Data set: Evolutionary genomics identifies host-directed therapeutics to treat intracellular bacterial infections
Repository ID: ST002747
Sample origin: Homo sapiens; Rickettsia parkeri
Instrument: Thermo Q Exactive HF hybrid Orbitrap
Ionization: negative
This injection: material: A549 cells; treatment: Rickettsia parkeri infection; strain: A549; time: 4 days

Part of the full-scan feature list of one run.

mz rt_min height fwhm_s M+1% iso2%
1352.7699 3.70 3.2e5 3 79 39
917.5410 3.70 2.2e5 8 - -
552.1843 3.70 1.5e6 3 23 -
741.4725 3.70 9.8e5 7 46 -
772.5142 3.70 2.2e5 7 - -
853.5035 3.71 2.2e5 2 - -
689.2170 3.72 3.9e5 3 - -
903.5620 3.73 1.1e6 3 54 27
874.4951 3.73 4.5e5 5 23 -
673.2228 3.73 3.3e5 3 - -
792.5382 3.73 3.2e5 6 50 -
859.4757 3.73 2.4e5 5 - -
802.3088 3.73 2.1e5 3 - -
788.5097 3.73 2.0e5 6 - -
779.4878 3.73 1.9e5 2 - -
384.3565 3.74 7.1e5 9 - -
1149.6913 3.74 6.9e5 3 53 26
701.2539 3.74 2.2e5 2 - -
690.4730 3.75 2.4e5 3 - -
423.3273 3.75 2.7e5 3 36 -
424.3800 3.75 2.3e5 3 - -
799.4756 3.75 2.2e5 3 - -
506.3602 3.76 4.8e5 3 41 -
792.5781 3.76 2.6e5 6 - -
638.4413 3.76 2.0e5 4 - -
373.3114 3.77 2.1e5 3 - -
806.5935 3.78 2.9e5 3 47 -
446.3491 3.78 2.1e5 7 - -
401.3273 3.78 2.5e5 4 - -
923.5087 3.78 2.1e5 4 59 -
523.3802 3.78 1.9e5 2 - -
664.4570 3.79 1.0e6 4 40 -
650.4413 3.79 9.0e5 4 25 -
818.5941 3.79 3.5e5 4 39 -
826.5249 3.79 3.1e5 3 42 -
885.4920 3.79 2.6e5 4 - -
804.5412 3.80 1.7e6 3 52 -
297.2798 3.80 1.1e6 3 25 -
1026.1997 3.80 5.5e5 3 40 -
726.3102 3.80 3.1e5 3 - -
981.5104 3.80 2.3e5 4 60 -
902.4814 3.80 2.1e5 4 70 -
729.2853 3.81 6.7e5 3 29 -
712.2944 3.81 2.6e5 2 - -
767.4882 3.81 1.7e6 9 55 -
536.3724 3.81 1.5e6 3 32 -
899.5067 3.81 1.2e6 5 62 -
779.4726 3.81 8.4e5 4 61 -
618.2712 3.82 7.7e5 3 36 -
829.4919 3.82 5.4e5 6 - -
449.2494 3.82 2.2e5 3 56 -
325.3112 3.83 3.2e5 7 - -
409.3688 3.83 2.3e5 9 - -
745.4946 3.83 8.1e5 8 - -
825.4906 3.83 2.6e5 7 46 -
764.5245 3.83 2.6e5 4 46 -
701.2542 3.83 1.8e5 2 - -
802.5252 3.84 3.1e5 6 51 -
830.4940 3.84 2.8e5 5 - -
879.5046 3.84 2.4e5 5 - -
745.2803 3.85 5.9e5 3 - -
691.5047 3.85 3.9e5 4 - -
593.4067 3.86 1.6e6 3 37 8
610.3968 3.86 1.2e6 3 35 13
583.3776 3.86 1.1e6 3 35 37
771.2956 3.86 8.3e5 3 31 -
590.4072 3.86 8.0e5 3 39 -
708.2998 3.86 6.7e5 3 40 -
690.4725 3.86 6.4e5 3 32 -
705.5202 3.86 6.1e5 4 41 -
323.2955 3.86 5.4e5 3 - -
676.4568 3.86 3.7e5 4 53 -
887.4933 3.86 3.6e5 5 50 -
596.3144 3.86 2.2e5 2 - -
717.2490 3.86 4.0e5 3 - -
495.4423 3.86 2.6e5 4 48 -
488.3782 3.88 5.5e5 3 32 -
802.3091 3.88 4.2e5 3 - -
949.5229 3.89 7.7e5 3 52 22
397.3324 3.89 6.0e5 5 21 -
1137.6905 3.89 3.1e5 4 53 -
952.4959 3.89 1.9e5 3 - -
726.2660 3.89 1.2e6 7 32 -
704.4522 3.89 8.5e5 7 39 -
794.5930 3.89 2.5e5 3 - -
935.5085 3.89 2.1e5 4 59 -
893.5364 3.89 2.1e5 3 - -
792.5775 3.89 2.0e5 4 - -
1031.5257 3.89 1.9e5 3 - -
518.3523 3.90 1.0e6 3 30 -
925.5227 3.91 5.6e5 4 44 -
301.7946 3.91 3.9e5 3 - -
587.3295 3.91 2.4e5 13 - -
648.3716 3.91 1.9e5 12 - -
691.4567 3.92 6.4e5 3 42 -
562.2247 3.92 6.2e5 3 23 -
588.4046 3.92 4.4e5 4 - -
459.3272 3.92 3.7e5 13 40 -
731.4859 3.92 3.8e5 3 - -
1169.7181 3.92 2.7e5 3 54 -
901.5477 3.93 4.1e5 5 47 -
804.5783 3.93 2.9e5 4 43 -
625.4154 3.94 5.8e5 3 38 -
818.5940 3.94 5.1e5 4 48 -
717.5200 3.95 1.2e6 3 49 14
851.5072 3.95 2.9e5 3 51 -
732.4889 3.95 2.3e5 7 - -
646.3116 3.95 2.3e5 3 - -
641.4108 3.95 7.1e5 3 51 -
465.4315 3.95 5.3e5 4 35 -
731.4706 3.95 5.1e5 7 - -
425.3642 3.95 3.9e5 3 30 -
740.5244 3.95 2.4e5 5 50 -
708.4839 3.96 3.2e5 4 71 -
738.5105 3.96 2.1e5 4 - -
568.3497 3.97 5.8e5 3 25 20
693.4724 3.97 9.3e5 3 68 16
820.6092 3.97 8.2e5 3 49 21
806.5561 3.97 4.7e5 3 39 25
349.3113 3.97 4.7e5 3 25 -
792.5418 3.97 2.9e5 3 - -
443.3532 3.97 2.0e5 3 - -
754.5049 3.97 2.0e5 6 - -
913.5094 3.97 2.0e5 5 52 -
1040.2156 3.98 6.0e5 3 37 -
833.5110 3.98 5.1e5 7 - -
806.5929 3.98 4.5e5 3 45 -
504.3735 3.98 4.1e5 3 - -
701.2544 3.99 2.2e5 3 - -
1167.7020 4.00 2.8e5 4 69 -
787.9278 4.00 2.5e5 2 87 -
875.5057 4.00 8.0e5 3 50 -
834.5883 4.00 5.9e5 3 46 18
820.5710 4.00 3.7e5 3 51 -
861.4917 4.00 3.0e5 3 53 -
1516.8372 4.00 2.9e5 3 80 -
397.3687 4.00 2.9e5 12 - -
471.3688 4.00 2.7e5 3 - -
559.3473 4.00 2.7e5 8 - -
878.4806 4.00 2.2e5 4 - -
624.4621 4.01 8.5e5 3 34 -
610.4459 4.01 6.0e5 3 29 -
919.5567 4.01 3.4e5 4 72 -
800.5090 4.01 2.6e5 2 - -
339.3267 4.01 2.5e5 11 31 -
730.4682 4.02 1.2e6 11 - -
492.3826 4.02 3.9e5 3 - -
488.3785 4.02 2.2e5 4 - -
591.4039 4.02 2.0e5 5 - -
767.4877 4.03 4.2e5 4 46 -
780.4831 4.03 3.4e5 4 - -
772.5137 4.03 2.7e5 12 - -
582.3647 4.03 2.5e5 3 - -
717.2489 4.03 2.4e5 2 - -
905.5202 4.03 2.4e5 4 - -
802.3092 4.03 8.9e5 3 40 -
757.5031 4.03 7.5e5 7 49 -
903.5659 4.03 4.3e5 4 74 -
716.5249 4.03 4.2e5 4 - -
782.5060 4.03 3.3e5 5 - -
508.3728 4.03 1.9e5 12 - -
714.2739 4.03 1.8e5 2 - -
520.3772 4.04 1.7e6 3 39 -
726.2657 4.04 9.2e5 3 - -
411.3481 4.04 3.2e5 17 - -
1436.7881 4.04 3.0e5 3 99 -
846.5356 4.05 4.9e5 4 - -
983.5263 4.05 3.6e5 4 - -
1355.2860 4.05 3.6e5 2 - -
706.9007 4.05 2.6e5 2 89 -
1540.0111 4.06 5.2e5 4 97 -
766.5407 4.06 2.9e5 6 - -
818.5564 4.06 2.0e5 6 - -
283.2566 4.06 1.8e5 18 - -
901.5217 4.06 1.4e6 5 59 21
301.7914 4.06 9.1e5 5 - -
919.4457 4.06 3.7e5 3 69 -
312.1721 4.06 2.1e5 11 - -
887.5076 4.07 5.8e5 4 48 -
781.5043 4.07 4.4e5 7 - -
819.0866 4.07 3.5e5 4 192 -
326.1879 4.07 1.9e5 9 - -
917.4931 4.07 1.9e5 4 - -
785.3125 4.08 4.7e5 3 - -
1590.0271 4.08 3.1e5 4 95 -
280.2363 4.08 2.5e5 13 - -
375.2751 4.08 2.5e5 13 - -
722.3155 4.08 7.7e5 3 33 -
819.9335 4.08 3.1e5 3 - -
1566.0268 4.09 7.6e5 2 79 68
1152.2095 4.09 3.3e5 2 - -
904.4964 4.09 3.2e5 6 - -
338.1974 4.09 2.4e5 6 - -
1233.7091 4.10 7.0e5 4 63 27
1143.6490 4.10 4.9e5 3 - -
256.0830 4.10 1.9e5 9 - -
734.4988 4.11 1.2e6 7 48 -
522.3934 4.11 2.2e5 4 - -
271.2279 4.11 1.9e5 12 - -
705.5205 4.12 6.4e5 3 - -
830.3406 4.12 2.9e5 3 - -
820.2889 4.12 2.7e5 4 - -
310.2024 4.12 2.2e5 31 - -
1492.0122 4.12 2.6e5 4 84 -
834.3054 4.12 2.2e5 2 - -
719.5355 4.13 8.0e5 4 44 -
676.3930 4.13 3.1e5 10 - -
841.5258 4.13 2.5e5 4 - -
807.5207 4.14 1.1e6 5 63 14
617.4195 4.14 9.9e5 8 43 -
782.5358 4.14 6.8e5 3 - -
301.7874 4.14 5.6e5 6 - -
634.3459 4.14 2.2e5 10 - -
413.2910 4.14 1.9e5 3 - -
519.3491 4.14 1.9e5 7 - -
533.3887 4.14 1.9e5 3 - -
732.5196 4.14 3.7e5 3 - -
754.5044 4.15 5.5e5 4 39 -
413.3426 4.15 4.9e5 3 43 -
927.5389 4.15 3.2e5 4 - -
853.2740 4.15 2.0e5 2 - -
778.5150 4.16 5.8e5 3 56 46
915.6006 4.16 2.9e5 2 68 -
842.5231 4.16 1.8e5 3 - -
756.4834 4.17 1.2e6 14 - -
827.5056 4.17 7.0e5 6 49 -
738.5095 4.17 4.5e5 4 52 -
626.5113 4.17 3.7e5 4 52 -
978.5962 4.17 3.2e5 2 61 -
1054.2307 4.17 5.3e5 3 - -
784.5205 4.17 4.0e5 9 - -
555.4020 4.17 3.9e5 3 49 -
813.4921 4.17 2.9e5 5 - -
1037.2401 4.17 2.6e5 2 - -
561.3041 4.17 2.0e5 9 - -
913.5121 4.18 4.0e5 4 58 -
820.5726 4.19 1.2e6 3 40 13
717.2484 4.19 7.9e5 3 31 -
726.2659 4.19 6.0e5 4 30 -
757.4860 4.19 5.8e5 7 - -
700.2581 4.19 4.3e5 3 - -
940.5695 4.20 1.3e6 4 46 27
714.2736 4.20 4.0e5 4 - -
743.4971 4.20 3.3e5 4 - -
736.4963 4.20 2.6e5 3 - -
761.5181 4.20 1.0e6 11 - -
654.3033 4.20 2.4e5 3 - -
701.2545 4.21 4.9e5 4 39 -
777.5776 4.21 2.7e5 4 - -
693.4511 4.21 2.2e5 7 - -
867.5412 4.22 5.5e5 4 53 -
684.2633 4.22 4.8e5 3 41 -
1356.8004 4.22 4.7e5 3 82 42
729.2847 4.22 2.7e5 3 - -
826.2592 4.22 2.2e5 9 - -
726.3085 4.22 2.0e5 3 - -
643.4354 4.23 1.5e6 9 43 -
706.4672 4.23 6.2e5 3 37 -
698.2791 4.23 5.2e5 3 - -
485.3640 4.23 3.1e5 3 - -
758.5364 4.23 2.4e5 5 - -
806.4990 4.23 1.3e6 3 - -
783.5193 4.23 9.1e5 9 - -
636.2422 4.23 2.3e5 4 - -
740.3271 4.24 5.9e5 4 39 -
745.5468 4.24 2.2e5 3 - -
630.3689 4.24 2.0e5 7 - -
757.3166 4.25 7.7e5 3 30 -
754.3417 4.25 6.0e5 3 37 -
853.5230 4.25 5.9e5 4 44 -
889.5081 4.25 3.6e5 4 - -
839.5073 4.25 2.6e5 4 - -
673.4822 4.25 1.9e5 4 - -
903.5622 4.25 1.9e5 4 67 -
1544.0421 4.25 4.3e5 6 - -
773.3111 4.25 3.3e5 5 51 -
832.5726 4.25 3.0e5 5 - -
989.5377 4.25 2.4e5 2 - -
895.5376 4.25 2.4e5 4 - -
645.4461 4.25 2.1e5 15 - -
927.5385 4.26 5.1e5 4 - -
1153.7221 4.26 4.9e5 3 67 -
762.5199 4.26 3.5e5 11 - -
752.3260 4.27 2.5e5 4 - -
1506.0092 4.28 2.5e5 2 - -
639.5209 4.28 1.9e5 22 - -
1580.0261 4.28 1.9e5 4 - -
754.4652 4.28 7.8e5 4 42 -
810.5385 4.28 5.0e5 3 25 -
770.3371 4.28 4.4e5 5 - -
1545.0462 4.28 4.3e5 6 36 -
830.3406 4.28 3.3e5 3 - -
738.3100 4.28 2.6e5 5 - -
915.5237 4.29 6.3e5 4 - -
735.4930 4.29 5.3e5 4 - -
809.5392 4.29 4.4e5 3 - -
1591.0061 4.29 4.4e5 3 115 -
756.3210 4.29 4.1e5 4 - -
1465.9742 4.29 3.1e5 6 101 -
939.5241 4.30 7.8e5 7 40 -
344.1354 4.30 6.0e5 30 - -
1567.0077 4.30 4.8e5 7 88 55
925.5071 4.30 2.0e5 2 - -
693.4721 4.31 4.3e5 3 59 -
916.5271 4.31 4.1e5 4 - -
411.3843 4.31 3.0e5 16 - -
255.2252 4.31 2.0e5 7 - -
646.3030 4.32 1.1e6 3 26 -
301.7908 4.32 9.6e5 4 - -
1593.0182 4.32 2.9e5 3 - -
726.3097 4.32 2.9e5 3 - -
658.4001 4.32 2.3e5 21 - -
488.3599 4.32 2.0e5 9 - -
871.5510 4.33 1.5e6 4 51 27
736.3313 4.33 6.8e5 4 60 -
223.0280 4.33 4.6e5 5 - -
712.2946 4.33 4.3e5 2 - -
669.4513 4.33 4.0e5 16 - -
666.4731 4.33 4.0e5 4 - -
803.1980 4.33 3.8e5 5 68 63
799.3270 4.33 3.4e5 2 - -
652.4569 4.33 3.4e5 3 - -
692.4885 4.34 8.3e5 4 - -
239.0594 4.34 5.2e5 4 - -
473.2826 4.34 2.0e5 24 - -
672.4164 4.34 3.6e5 17 - -
375.2751 4.34 1.9e5 3 - -
742.3058 4.35 6.9e5 3 42 -
678.4721 4.35 4.7e5 5 - -
1594.0472 4.35 4.5e5 6 92 -
505.3532 4.35 2.0e5 6 - -
220.8846 4.36 6.3e5 5 - -
728.2899 4.36 4.5e5 3 - -
221.1356 4.36 3.4e5 7 - -
1491.9970 4.36 3.2e5 4 73 -
1542.0202 4.36 2.7e5 3 111 -
491.3390 4.36 2.2e5 8 - -
965.5387 4.37 7.9e5 5 66 -
220.8914 4.37 4.9e5 6 - -
493.3596 4.37 4.8e5 20 - -
451.3103 4.37 3.0e5 8 - -
316.1040 4.37 2.3e5 9 - -
546.3839 4.37 6.7e5 4 - -
895.5358 4.37 3.6e5 6 - -
221.1418 4.37 2.8e5 5 - -
508.3765 4.37 2.4e5 5 - -
1065.2727 4.38 2.6e5 2 - -
1596.0670 4.38 2.3e5 5 - -
654.5390 4.38 2.0e5 4 - -
637.5053 4.38 2.0e5 5 - -
1555.0163 4.38 1.9e5 4 - -
681.5676 4.39 2.2e5 22 - -
644.4392 4.39 1.8e5 2 - -
1051.2567 4.39 5.5e5 3 - -
1558.0677 4.39 5.0e5 5 103 63
418.3257 4.39 1.9e5 22 - -
1407.0188 4.40 4.0e5 4 - -
1508.0541 4.40 3.2e5 3 - -
639.5208 4.40 2.3e5 9 - -
659.5121 4.41 1.6e6 4 38 -
716.5359 4.41 1.5e6 4 47 -
233.1544 4.41 2.7e5 13 - -
333.2800 4.41 2.7e5 17 - -
670.4550 4.41 2.7e5 15 - -
1433.0350 4.42 6.3e5 4 113 46
815.5549 4.42 4.3e5 4 - -
1409.0915 4.42 3.1e5 2 - -
277.2172 4.42 2.5e5 22 - -
1568.0272 4.42 2.5e5 2 54 -
756.4820 4.42 2.4e5 2 - -
748.5112 4.42 5.5e5 3 - -
801.5402 4.42 4.3e5 5 - -
488.3594 4.42 2.2e5 4 - -
590.4199 4.43 8.8e5 4 32 -
1534.0701 4.43 2.6e5 2 115 -
903.5625 4.43 2.5e5 4 - -
481.3315 4.43 1.9e5 4 - -
769.5041 4.44 1.3e6 4 56 -
787.5347 4.44 1.2e6 13 - -
785.5366 4.44 1.2e6 2 - -
590.2560 4.44 1.1e6 4 37 -
867.5409 4.44 5.9e5 4 60 -
762.5128 4.44 3.1e5 6 - -
652.2736 4.44 2.8e5 2 - -
1518.0149 4.44 2.7e5 4 77 -
509.3521 4.44 2.7e5 11 - -
1492.0032 4.44 2.5e5 3 - -
718.5410 4.44 2.1e5 2 - -
301.7914 4.45 9.2e5 3 - -
389.3426 4.45 8.2e5 4 35 -
584.2997 4.45 7.1e5 3 28 -
780.4810 4.45 6.8e5 4 42 -
836.5491 4.45 5.7e5 6 58 -
463.3092 4.45 2.1e5 4 - -
941.5387 4.45 2.5e5 3 - -
522.2827 4.45 2.1e5 2 - -
596.3808 4.46 3.1e5 3 - -
394.2628 4.46 2.8e5 8 - -
325.3111 4.46 2.5e5 4 - -
788.5381 4.47 3.6e5 11 - -
